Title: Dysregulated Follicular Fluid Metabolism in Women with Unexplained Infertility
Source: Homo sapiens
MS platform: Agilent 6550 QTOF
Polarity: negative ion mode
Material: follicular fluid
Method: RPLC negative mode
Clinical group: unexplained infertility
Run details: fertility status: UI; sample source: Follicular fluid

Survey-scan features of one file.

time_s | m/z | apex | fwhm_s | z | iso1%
1048 | 178.974 | 3.2e3 | 28 | - | -
1048 | 200.958 | 2.7e3 | 27 | - | -
1048 | 144.942 | 2.5e3 | 30 | - | -
1048 | 196.939 | 1.9e3 | 22 | - | -
1048 | 246.962 | 1.6e3 | 19 | - | -
1048 | 236.931 | 1.4e3 | 17 | - | -
1048 | 124.978 | 8.7e2 | 25 | - | -
1048 | 262.853 | 8.4e2 | 16 | - | -
1048 | 148.889 | 8.2e2 | 12 | - | -
1048 | 126.951 | 7.2e2 | 37 | - | -
1048 | 134.983 | 6.5e2 | 26 | - | -
1048 | 312.912 | 5.5e2 | 11 | - | -
1048 | 276.878 | 4.6e2 | 11 | - | -
1048 | 167.988 | 4.1e2 | 10 | - | -
1049 | 220.922 | 5.7e3 | 38 | - | -
1049 | 180.969 | 5.2e3 | 33 | - | -
1049 | 158.916 | 3.0e3 | 27 | - | -
1049 | 218.925 | 2.9e3 | 35 | - | -
1049 | 202.956 | 2.4e3 | 32 | - | -
1049 | 210.944 | 1.6e3 | 39 | - | -
1049 | 190.887 | 1.2e3 | 13 | - | -
1049 | 152.880 | 1.0e3 | 72 | - | -
1049 | 108.985 | 8.8e2 | 31 | - | -
1049 | 185.949 | 7.1e2 | 20 | - | -
1049 | 124.956 | 5.8e2 | 26 | - | -
1049 | 167.832 | 5.7e2 | 39 | - | -
1049 | 242.976 | 5.3e2 | 10 | - | -
1049 | 262.976 | 4.9e2 | 11 | - | -
1050 | 142.946 | 6.1e3 | 27 | - | -
1050 | 160.912 | 3.7e3 | 28 | - | -
1050 | 172.923 | 3.7e3 | 35 | - | -
1050 | 182.950 | 3.1e3 | 35 | - | -
1050 | 134.913 | 2.5e3 | 25 | - | -
1050 | 246.921 | 2.1e3 | 29 | - | -
1050 | 138.948 | 9.1e2 | 8 | - | -
1050 | 206.968 | 7.1e2 | 19 | - | -
1050 | 278.881 | 6.7e2 | 22 | - | -
1050 | 188.909 | 6.1e2 | 19 | - | -
1050 | 118.943 | 4.9e2 | 13 | - | -
1050 | 204.917 | 4.2e2 | 18 | - | -
1050 | 295.947 | 4.0e2 | 11 | - | -
1050 | 138.998 | 3.9e2 | 22 | - | -
1050 | 332.829 | 3.3e2 | 20 | - | -
1052 | 230.950 | 4.2e3 | 42 | - | -
1052 | 158.948 | 2.9e3 | 37 | - | -
1052 | 176.913 | 2.6e3 | 40 | - | -
1052 | 208.898 | 2.0e3 | 39 | - | -
1052 | 130.922 | 1.6e3 | 22 | - | -
1052 | 212.890 | 1.4e3 | 31 | - | -
1052 | 168.830 | 7.7e2 | 58 | - | -
1052 | 186.907 | 6.5e2 | 10 | - | -
1052 | 178.905 | 6.1e2 | 17 | - | -
1052 | 100.954 | 4.7e2 | 19 | - | -
1052 | 316.866 | 3.4e2 | 10 | - | -
1053 | 192.927 | 4.4e3 | 32 | - | -
1053 | 154.956 | 3.8e3 | 30 | - | -
1053 | 222.919 | 1.8e3 | 36 | - | -
1053 | 204.954 | 8.8e2 | 16 | - | -
1053 | 157.952 | 8.4e2 | 33 | - | -
1053 | 260.782 | 5.8e2 | 23 | - | -
1053 | 221.922 | 5.1e2 | 22 | - | -
1053 | 147.983 | 4.8e2 | 20 | - | -
1053 | 304.917 | 4.3e2 | 10 | - | -
1054 | 184.946 | 6.2e3 | 36 | - | -
1054 | 296.901 | 1.4e3 | 10 | - | -
1054 | 176.959 | 7.2e2 | 6 | - | -
1054 | 114.951 | 6.1e2 | 30 | - | -
1054 | 267.840 | 4.6e2 | 5 | - | -
1054 | 210.838 | 4.3e2 | 7 | - | -
1054 | 208.979 | 4.2e2 | 8 | - | -
1055 | 200.916 | 2.7e3 | 29 | - | -
1055 | 216.920 | 1.3e3 | 28 | - | -
1055 | 268.908 | 1.3e3 | 43 | - | -
1055 | 136.980 | 1.1e3 | 7 | - | -
1055 | 260.922 | 8.0e2 | 17 | - | -
1055 | 286.874 | 7.0e2 | 30 | - | -
1055 | 262.891 | 6.7e2 | 18 | - | -
1055 | 298.897 | 6.1e2 | 18 | - | -
1055 | 348.877 | 5.7e2 | 19 | - | -
1055 | 308.850 | 4.8e2 | 8 | - | -
1055 | 191.012 | 4.5e2 | 17 | - | -
1055 | 288.909 | 4.4e2 | 12 | - | -
1055 | 190.928 | 3.9e2 | 19 | - | -
1055 | 193.927 | 3.5e2 | 11 | - | -
1055 | 136.945 | 3.3e2 | 12 | - | -
1056 | 210.894 | 3.1e3 | 39 | - | -
1056 | 232.930 | 1.6e3 | 35 | - | -
1056 | 252.938 | 1.4e3 | 50 | - | -
1056 | 228.954 | 1.4e3 | 36 | - | -
1056 | 202.916 | 1.2e3 | 33 | - | -
1056 | 256.949 | 1.1e3 | 23 | - | -
1056 | 278.935 | 9.7e2 | 35 | - | -
1056 | 356.912 | 6.7e2 | 49 | - | -
1056 | 218.977 | 5.6e2 | 12 | - | -
1056 | 175.918 | 4.9e2 | 28 | - | -
1056 | 276.882 | 4.6e2 | 14 | - | -
1056 | 264.887 | 4.2e2 | 9 | - | -
1056 | 169.831 | 4.0e2 | 9 | - | -
1057 | 252.894 | 8.2e2 | 27 | - | -
1057 | 314.868 | 6.8e2 | 26 | - | -
